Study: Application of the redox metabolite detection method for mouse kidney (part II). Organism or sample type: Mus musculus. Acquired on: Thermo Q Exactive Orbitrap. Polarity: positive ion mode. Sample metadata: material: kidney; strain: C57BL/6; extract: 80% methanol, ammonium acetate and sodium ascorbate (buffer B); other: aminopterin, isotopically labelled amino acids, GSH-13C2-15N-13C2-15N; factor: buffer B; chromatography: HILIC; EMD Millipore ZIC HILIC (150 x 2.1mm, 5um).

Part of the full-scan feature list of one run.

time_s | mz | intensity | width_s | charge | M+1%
710 | 310.086 | 9.2e4 | 13 | - | -
710 | 440.145 | 8.1e4 | 13 | - | -
710 | 335.043 | 7.1e4 | 11 | - | -
712 | 104.071 | 6.8e5 | 74 | - | -
712 | 710.079 | 6.7e5 | 33 | - | -
712 | 709.935 | 6.2e5 | 46 | - | -
712 | 310.113 | 5.8e5 | 13 | 1 | 10
712 | 230.095 | 3.8e5 | 17 | - | -
712 | 337.171 | 3.6e5 | 20 | - | -
712 | 621.319 | 3.6e5 | 41 | - | -
712 | 262.050 | 3.2e5 | 20 | - | -
712 | 755.091 | 2.8e5 | 15 | - | -
712 | 362.083 | 2.6e5 | 13 | - | -
712 | 220.081 | 1.9e5 | 11 | - | -
712 | 288.074 | 1.6e5 | 9 | - | -
712 | 160.133 | 1.6e5 | 11 | - | -
712 | 336.087 | 1.5e5 | 11 | - | -
712 | 664.786 | 1.4e5 | 24 | 2 | 71
712 | 258.096 | 1.4e5 | 9 | - | -
712 | 305.134 | 1.4e5 | 11 | - | -
712 | 216.063 | 1.3e5 | 15 | - | -
712 | 208.118 | 1.2e5 | 9 | - | -
712 | 252.107 | 1.1e5 | 13 | - | -
712 | 163.116 | 1.1e5 | 9 | - | -
712 | 238.092 | 1.0e5 | 17 | - | -
712 | 290.134 | 1.0e5 | 17 | - | -
712 | 378.116 | 1.0e5 | 9 | - | -
712 | 84.044 | 1.0e5 | 17 | - | -
712 | 189.123 | 9.8e4 | 74 | - | -
712 | 703.574 | 9.6e4 | 37 | - | -
712 | 149.064 | 9.6e4 | 15 | - | -
712 | 148.080 | 8.8e4 | 9 | - | -
712 | 306.075 | 8.6e4 | 17 | - | -
712 | 388.109 | 8.1e4 | 9 | - | -
712 | 204.087 | 7.0e4 | 59 | - | -
715 | 710.222 | 4.1e5 | 39 | - | -
715 | 278.572 | 3.6e5 | 11 | 2 | 18
715 | 487.156 | 3.6e5 | 13 | 1 | 25
715 | 134.045 | 1.2e5 | 17 | - | -
715 | 426.047 | 8.9e4 | 15 | - | -
715 | 259.021 | 7.3e4 | 11 | - | -
715 | 257.153 | 6.9e4 | 13 | - | -
716 | 746.217 | 7.7e4 | 16 | - | -
717 | 621.695 | 2.0e5 | 26 | - | -
717 | 320.108 | 1.3e5 | 13 | - | -
717 | 262.887 | 1.3e5 | 13 | - | -
717 | 363.023 | 1.0e5 | 24 | - | -
717 | 464.374 | 8.8e4 | 122 | - | -
719 | 621.444 | 4.2e5 | 26 | - | -
719 | 142.938 | 3.5e5 | 15 | - | -
719 | 466.014 | 2.2e5 | 15 | - | -
719 | 304.079 | 1.7e5 | 17 | - | -
719 | 302.146 | 1.5e5 | 15 | - | -
719 | 164.920 | 1.4e5 | 15 | - | -
721 | 215.016 | 4.4e5 | 13 | - | -
721 | 578.120 | 3.2e5 | 13 | 1 | 24
721 | 621.194 | 2.9e5 | 33 | - | -
721 | 710.365 | 2.6e5 | 33 | - | -
721 | 709.649 | 2.0e5 | 33 | - | -
721 | 827.923 | 1.5e5 | 37 | - | -
721 | 710.508 | 1.5e5 | 28 | - | -
721 | 621.068 | 1.2e5 | 35 | - | -
721 | 204.147 | 1.1e5 | 24 | - | -
721 | 256.030 | 9.4e4 | 15 | - | -
721 | 413.203 | 9.3e4 | 13 | - | -
721 | 612.057 | 9.1e4 | 13 | - | -
721 | 621.820 | 8.7e4 | 9 | - | -
721 | 327.097 | 8.2e4 | 13 | - | -
721 | 340.267 | 6.6e4 | 96 | - | -
721 | 416.225 | 6.4e4 | 15 | - | -
723 | 236.998 | 8.8e4 | 15 | - | -
723 | 229.032 | 8.6e4 | 13 | - | -
726 | 322.992 | 4.1e5 | 17 | - | -
726 | 341.003 | 3.0e5 | 24 | - | -
726 | 362.985 | 1.9e5 | 22 | - | -
726 | 384.967 | 8.6e4 | 22 | - | -
728 | 188.176 | 1.2e5 | 70 | - | -
728 | 240.170 | 9.3e4 | 37 | - | -
728 | 376.124 | 7.4e4 | 15 | - | -
728 | 404.250 | 7.2e4 | 22 | - | -
729 | 746.301 | 9.1e4 | 9 | - | -
732 | 296.066 | 3.2e5 | 9 | - | -
732 | 301.152 | 2.5e5 | 26 | - | -
732 | 288.074 | 9.4e4 | 9 | - | -
732 | 640.045 | 8.1e4 | 22 | - | -
734 | 464.082 | 6.4e5 | 15 | 1 | 18
734 | 606.085 | 2.3e5 | 17 | 1 | 21
734 | 486.064 | 1.6e5 | 15 | - | -
734 | 89.107 | 1.3e5 | 98 | - | -
734 | 376.227 | 7.6e4 | 15 | - | -
734 | 164.008 | 7.2e4 | 55 | - | -
736 | 188.115 | 1.4e5 | 17 | - | -
736 | 206.654 | 8.4e4 | 22 | - | -
739 | 411.187 | 4.8e5 | 13 | 1 | 21
739 | 375.224 | 4.6e5 | 15 | - | -
739 | 407.269 | 1.1e5 | 135 | - | -
739 | 287.038 | 9.0e4 | 44 | - | -
739 | 262.907 | 8.8e4 | 35 | - | -
739 | 628.067 | 7.7e4 | 15 | - | -
739 | 353.003 | 6.6e4 | 13 | - | -
741 | 206.152 | 3.4e5 | 26 | - | -
741 | 234.077 | 3.0e5 | 39 | - | -
741 | 406.146 | 2.2e5 | 15 | - | -
741 | 415.219 | 1.5e5 | 17 | - | -
741 | 400.145 | 1.3e5 | 15 | - | -
741 | 266.966 | 6.7e4 | 72 | - | -
741 | 428.128 | 6.6e4 | 11 | - | -
743 | 371.604 | 9.2e5 | 15 | 2 | 33
743 | 118.086 | 7.3e5 | 9 | - | -
743 | 280.092 | 7.3e5 | 9 | - | -
743 | 429.198 | 5.9e5 | 15 | 1 | 18
743 | 250.051 | 2.8e5 | 24 | - | -
743 | 309.129 | 2.3e5 | 9 | - | -
743 | 126.022 | 2.3e5 | 9 | - | -
743 | 116.107 | 2.3e5 | 37 | - | -
743 | 118.061 | 2.2e5 | 9 | - | -
743 | 342.139 | 2.0e5 | 9 | - | -
743 | 203.053 | 1.9e5 | 28 | - | -
743 | 114.066 | 1.9e5 | 9 | - | -
743 | 204.123 | 1.2e5 | 9 | - | -
743 | 208.118 | 9.5e4 | 7 | - | -
743 | 218.150 | 8.8e4 | 22 | - | -
743 | 261.121 | 7.6e4 | 48 | - | -
743 | 451.180 | 7.3e4 | 15 | - | -
743 | 649.183 | 7.1e4 | 17 | - | -
743 | 324.158 | 6.7e4 | 13 | - | -
744 | 744.202 | 2.3e5 | 11 | - | -
745 | 742.202 | 7.9e5 | 13 | - | -
745 | 764.184 | 2.2e5 | 13 | 1 | 31
745 | 175.119 | 9.6e4 | 31 | - | -
745 | 786.166 | 8.5e4 | 13 | - | -
747 | 627.201 | 4.1e5 | 15 | 1 | 21
747 | 224.139 | 7.0e4 | 26 | - | -
747 | 798.121 | 6.4e4 | 13 | - | -
750 | 299.191 | 3.3e5 | 22 | - | -
752 | 177.958 | 6.6e4 | 94 | - | -
754 | 220.925 | 1.1e5 | 130 | - | -
756 | 798.957 | 9.6e5 | 31 | - | -
756 | 112.087 | 8.7e5 | 37 | - | -
756 | 798.775 | 8.3e5 | 31 | - | -
756 | 799.230 | 5.9e5 | 17 | - | -
756 | 226.180 | 7.9e4 | 353 | - | -
758 | 132.077 | 1.1e6 | 9 | - | -
758 | 732.461 | 9.7e5 | 31 | - | -
758 | 732.210 | 5.5e5 | 28 | 2 | 74
758 | 732.795 | 3.4e5 | 17 | - | -
758 | 878.651 | 3.4e5 | 31 | - | -
758 | 798.593 | 2.3e5 | 20 | - | -
758 | 878.952 | 2.2e5 | 35 | - | -
758 | 799.413 | 2.1e5 | 28 | - | -
758 | 879.052 | 1.8e5 | 11 | - | -
758 | 732.878 | 1.7e5 | 35 | - | -
758 | 209.128 | 1.4e5 | 20 | - | -
758 | 214.180 | 8.6e4 | 312 | - | -
758 | 164.128 | 7.8e4 | 72 | - | -
758 | 355.234 | 7.0e4 | 17 | - | -
761 | 798.866 | 1.1e6 | 31 | - | -
761 | 732.378 | 9.4e5 | 28 | - | -
761 | 732.294 | 7.9e5 | 31 | 3 | 89
761 | 799.139 | 7.3e5 | 31 | - | -
761 | 798.684 | 6.0e5 | 24 | - | -
761 | 878.752 | 4.3e5 | 31 | - | -
761 | 799.321 | 3.8e5 | 26 | - | -
761 | 676.272 | 3.5e5 | 20 | - | -
761 | 878.852 | 2.9e5 | 28 | - | -
761 | 976.167 | 2.1e5 | 22 | - | -
761 | 306.075 | 1.7e5 | 17 | - | -
761 | 676.426 | 1.7e5 | 22 | - | -
761 | 675.965 | 1.6e5 | 20 | - | -
761 | 246.181 | 1.6e5 | 22 | - | -
761 | 976.502 | 1.3e5 | 26 | - | -
761 | 891.358 | 1.1e5 | 11 | - | -
761 | 976.612 | 1.1e5 | 11 | - | -
761 | 735.539 | 1.0e5 | 9 | - | -
761 | 676.504 | 9.5e4 | 13 | - | -
761 | 498.220 | 6.8e4 | 13 | - | -
761 | 668.969 | 6.8e4 | 15 | - | -
761 | 247.166 | 6.8e4 | 127 | - | -
763 | 799.048 | 7.6e5 | 31 | - | -
763 | 676.349 | 2.2e5 | 17 | - | -
763 | 976.056 | 2.0e5 | 13 | 3 | 95
763 | 976.279 | 1.9e5 | 24 | - | -
763 | 878.451 | 1.6e5 | 26 | - | -
765 | 732.545 | 9.5e5 | 28 | - | -
765 | 163.108 | 5.1e5 | 24 | - | -
765 | 618.989 | 1.9e5 | 17 | - | -
765 | 810.234 | 1.6e5 | 17 | - | -
765 | 646.989 | 1.6e5 | 22 | - | -
765 | 662.953 | 8.7e4 | 15 | - | -
767 | 625.006 | 6.3e5 | 17 | 1 | 15
767 | 422.036 | 4.1e5 | 15 | - | -
767 | 581.042 | 3.6e5 | 17 | 1 | 20
767 | 676.118 | 2.5e5 | 37 | - | -
767 | 878.551 | 2.4e5 | 28 | - | -
767 | 640.972 | 1.4e5 | 17 | - | -
767 | 975.945 | 1.4e5 | 9 | - | -
767 | 990.508 | 1.1e5 | 9 | - | -
767 | 190.157 | 1.1e5 | 22 | - | -
769 | 118.086 | 1.1e6 | 9 | - | -
769 | 259.113 | 3.1e5 | 9 | - | -
769 | 130.086 | 2.3e5 | 24 | - | -
769 | 204.123 | 1.6e5 | 9 | - | -
769 | 891.657 | 1.5e5 | 31 | - | -
769 | 114.066 | 1.4e5 | 9 | - | -
769 | 891.859 | 9.7e4 | 15 | - | -
769 | 685.891 | 8.9e4 | 35 | - | -
771 | 810.689 | 5.9e5 | 35 | - | -
771 | 743.299 | 3.3e5 | 28 | - | -
771 | 811.055 | 1.7e5 | 13 | - | -
771 | 799.502 | 1.4e5 | 9 | - | -
774 | 115.087 | 5.2e5 | 20 | - | -
774 | 743.049 | 4.6e5 | 28 | - | -
774 | 810.871 | 3.3e5 | 33 | - | -
774 | 676.195 | 3.2e5 | 28 | - | -
774 | 810.325 | 2.7e5 | 31 | - | -
774 | 743.383 | 2.4e5 | 31 | - | -
774 | 686.046 | 2.1e5 | 20 | - | -
774 | 891.457 | 1.9e5 | 24 | - | -
774 | 676.041 | 1.7e5 | 28 | - | -
774 | 686.199 | 1.3e5 | 20 | - | -
774 | 70.065 | 8.6e4 | 22 | - | -
774 | 976.613 | 7.5e4 | 11 | - | -
776 | 742.965 | 3.8e5 | 22 | 2 | 51
776 | 132.102 | 2.5e5 | 35 | - | -
776 | 891.557 | 1.7e5 | 24 | - | -
777 | 746.379 | 8.3e4 | 10 | - | -
778 | 810.508 | 7.1e5 | 28 | - | -
778 | 810.781 | 6.7e5 | 17 | - | -
778 | 810.598 | 6.6e5 | 31 | - | -
778 | 810.416 | 5.9e5 | 22 | - | -
778 | 743.132 | 5.7e5 | 22 | - | -
778 | 742.882 | 2.9e5 | 20 | 3 | 152
778 | 810.962 | 2.4e5 | 31 | - | -
778 | 732.127 | 2.3e5 | 9 | - | -
778 | 184.090 | 1.4e5 | 33 | - | -
778 | 676.273 | 1.3e5 | 13 | - | -
778 | 990.398 | 1.0e5 | 11 | - | -
778 | 218.150 | 1.0e5 | 24 | - | -
778 | 743.633 | 9.9e4 | 16 | - | -
778 | 676.504 | 9.5e4 | 9 | - | -
780 | 685.969 | 2.0e5 | 24 | - | -
780 | 686.123 | 1.8e5 | 15 | - | -
782 | 177.123 | 1.3e5 | 22 | - | -
782 | 198.905 | 1.1e5 | 113 | - | -
785 | 357.224 | 2.9e5 | 22 | - | -
785 | 289.150 | 1.8e5 | 33 | - | -
785 | 743.548 | 1.4e5 | 9 | - | -
785 | 742.799 | 1.2e5 | 15 | - | -
789 | 891.758 | 9.0e4 | 11 | - | -
789 | 275.207 | 8.2e4 | 41 | - | -
791 | 142.948 | 4.1e5 | 164 | - | -
793 | 164.930 | 2.3e5 | 131 | - | -
793 | 185.128 | 2.1e5 | 22 | - | -
795 | 369.249 | 7.5e5 | 26 | 1 | 20
798 | 151.625 | 7.7e5 | 22 | - | -
798 | 189.134 | 3.6e5 | 24 | - | -
798 | 179.128 | 2.4e5 | 26 | - | -
798 | 203.052 | 1.4e5 | 28 | - | -
800 | 357.249 | 9.4e5 | 26 | 1 | 17
800 | 144.102 | 1.5e5 | 26 | - | -
800 | 322.910 | 8.7e4 | 101 | - | -
806 | 186.912 | 9.7e4 | 77 | - | -
809 | 329.218 | 4.4e5 | 22 | 1 | 15
809 | 242.161 | 1.6e5 | 22 | - | -
809 | 261.192 | 1.4e5 | 22 | - | -
809 | 176.924 | 8.0e4 | 78 | - | -
809 | 810.870 | 6.9e4 | 9 | - | -
815 | 314.171 | 1.0e5 | 20 | - | -
815 | 743.049 | 6.7e4 | 13 | - | -
817 | 404.175 | 6.3e5 | 41 | 1 | 22
817 | 319.161 | 3.5e5 | 33 | - | -
817 | 252.134 | 2.2e5 | 22 | - | -
819 | 325.160 | 1.1e6 | 22 | 1 | 15
819 | 347.142 | 3.4e5 | 22 | 1 | 12
819 | 487.213 | 1.5e5 | 22 | - | -
819 | 369.124 | 7.2e4 | 22 | - | -
826 | 355.154 | 1.5e5 | 88 | - | -
826 | 715.144 | 1.0e5 | 9 | - | -
826 | 261.121 | 7.2e4 | 100 | - | -
826 | 810.598 | 6.9e4 | 9 | - | -
828 | 303.202 | 1.1e5 | 17 | - | -
828 | 881.605 | 7.4e4 | 9 | - | -
828 | 881.494 | 7.2e4 | 11 | - | -
830 | 714.977 | 2.5e5 | 35 | - | -
830 | 779.610 | 1.8e5 | 39 | - | -
833 | 162.112 | 1.6e5 | 17 | - | -
833 | 857.471 | 1.2e5 | 9 | - | -
833 | 132.077 | 1.1e5 | 7 | - | -
833 | 835.261 | 7.8e4 | 9 | - | -
835 | 779.519 | 2.0e5 | 36 | - | -
835 | 659.902 | 1.8e5 | 32 | - | -
835 | 857.570 | 9.5e4 | 13 | - | -
837 | 779.428 | 1.9e5 | 21 | - | -
837 | 779.792 | 1.4e5 | 16 | - | -
837 | 199.131 | 7.4e4 | 23 | - | -
837 | 304.198 | 7.3e4 | 18 | - | -
839 | 714.643 | 5.7e5 | 26 | - | -
839 | 714.477 | 2.7e5 | 29 | 3 | 164
839 | 779.701 | 2.0e5 | 26 | - | -
839 | 991.804 | 1.8e5 | 23 | - | -
839 | 779.337 | 1.4e5 | 38 | - | -
841 | 714.560 | 4.2e5 | 23 | - | -
841 | 177.102 | 2.7e5 | 59 | - | -
841 | 659.747 | 2.3e5 | 19 | - | -
841 | 307.161 | 2.3e5 | 31 | - | -
841 | 659.671 | 1.6e5 | 29 | - | -
841 | 659.979 | 1.3e5 | 45 | - | -
841 | 157.170 | 9.5e4 | 91 | - | -
841 | 147.106 | 8.2e4 | 11 | - | -
841 | 991.994 | 6.6e4 | 16 | - | -
843 | 160.076 | 6.6e5 | 61 | - | -
843 | 991.680 | 1.9e5 | 25 | - | -
843 | 933.287 | 1.8e5 | 11 | - | -
843 | 358.200 | 1.2e5 | 18 | - | -
843 | 755.663 | 1.1e5 | 13 | - | -
843 | 933.758 | 7.9e4 | 22 | - | -
844 | 714.726 | 5.2e5 | 32 | - | -
844 | 659.593 | 1.3e5 | 26 | - | -
844 | 835.363 | 1.2e5 | 14 | - | -
844 | 291.024 | 8.7e4 | 25 | - | -
844 | 705.139 | 8.4e4 | 26 | - | -
844 | 755.758 | 8.3e4 | 21 | - | -
844 | 244.932 | 6.5e4 | 256 | - | -
844 | 331.016 | 6.5e4 | 22 | - | -
846 | 260.171 | 5.7e5 | 22 | 1 | 11
846 | 191.077 | 5.0e5 | 25 | - | -
846 | 659.826 | 2.5e5 | 20 | - | -
846 | 881.605 | 2.0e5 | 25 | - | -
846 | 231.069 | 2.0e5 | 23 | - | -
846 | 225.052 | 1.9e5 | 21 | - | -
846 | 991.616 | 1.8e5 | 26 | - | -
846 | 793.496 | 1.5e5 | 10 | - | -
846 | 755.901 | 8.3e4 | 19 | - | -
846 | 755.949 | 7.1e4 | 7 | - | -
847 | 169.095 | 8.6e5 | 21 | - | -
847 | 714.893 | 3.2e5 | 38 | - | -
847 | 129.102 | 2.4e5 | 21 | - | -
847 | 933.581 | 1.8e5 | 25 | - | -
847 | 881.717 | 1.4e5 | 14 | - | -
847 | 933.642 | 1.4e5 | 7 | - | -
847 | 991.867 | 1.3e5 | 25 | - | -
847 | 714.392 | 1.3e5 | 13 | - | -
847 | 148.110 | 1.0e5 | 21 | - | -
847 | 933.169 | 9.7e4 | 25 | - | -
847 | 857.470 | 7.8e4 | 23 | - | -
847 | 203.070 | 7.8e4 | 19 | - | -
847 | 612.839 | 7.2e4 | 12 | - | -
847 | 660.134 | 6.8e4 | 9 | - | -
849 | 155.127 | 7.7e5 | 20 | - | -
849 | 137.103 | 2.1e5 | 19 | - | -
849 | 84.081 | 1.7e5 | 21 | - | -
849 | 226.086 | 1.4e5 | 22 | - | -
849 | 318.213 | 1.3e5 | 22 | - | -
849 | 793.394 | 1.2e5 | 9 | - | -
849 | 835.311 | 9.4e4 | 16 | - | -
850 | 933.463 | 2.1e5 | 21 | - | -
850 | 715.061 | 1.2e5 | 41 | - | -
850 | 779.884 | 1.1e5 | 10 | - | -
850 | 705.224 | 9.1e4 | 18 | - | -
850 | 297.041 | 8.1e4 | 22 | - | -
852 | 857.270 | 1.0e5 | 13 | - | -
852 | 881.327 | 8.2e4 | 12 | 3 | 159
852 | 705.056 | 8.2e4 | 36 | - | -
852 | 161.079 | 7.8e4 | 53 | - | -
853 | 991.929 | 1.0e5 | 19 | - | -
853 | 721.361 | 8.4e4 | 22 | - | -
853 | 363.046 | 7.6e4 | 25 | - | -
855 | 933.405 | 2.0e5 | 30 | - | -
855 | 933.523 | 1.6e5 | 13 | - | -
855 | 705.308 | 7.5e4 | 24 | - | -
856 | 933.345 | 2.0e5 | 12 | - | -
856 | 218.186 | 1.0e5 | 57 | - | -
856 | 835.469 | 9.8e4 | 9 | - | -
858 | 123.594 | 1.5e5 | 27 | - | -
858 | 755.948 | 9.3e4 | 6 | - | -
858 | 705.473 | 7.8e4 | 19 | - | -
858 | 247.178 | 7.1e4 | 19 | - | -
859 | 933.227 | 1.7e5 | 13 | - | -
859 | 991.553 | 1.5e5 | 15 | - | -
859 | 881.550 | 1.4e5 | 27 | - | -
859 | 991.491 | 1.4e5 | 7 | - | -
859 | 933.699 | 1.0e5 | 34 | - | -
859 | 721.403 | 9.4e4 | 21 | - | -
859 | 793.695 | 6.8e4 | 10 | - | -
859 | 835.417 | 6.7e4 | 15 | - | -
861 | 793.445 | 1.2e5 | 7 | - | -
861 | 755.805 | 9.3e4 | 29 | - | -
862 | 991.742 | 2.5e5 | 19 | - | -
862 | 881.436 | 9.0e4 | 18 | 3 | 151
865 | 835.259 | 1.1e5 | 15 | - | -
867 | 755.712 | 1.1e5 | 7 | - | -
868 | 184.889 | 1.2e5 | 159 | - | -
870 | 755.853 | 9.2e4 | 30 | - | -
870 | 991.364 | 6.6e4 | 22 | - | -
871 | 255.097 | 7.1e5 | 40 | 1 | 12
871 | 835.205 | 9.7e4 | 31 | - | -
874 | 933.168 | 6.5e4 | 16 | - | -
877 | 933.110 | 7.3e4 | 18 | - | -
880 | 175.113 | 2.8e5 | 13 | - | -
880 | 175.126 | 2.3e5 | 28 | - | -
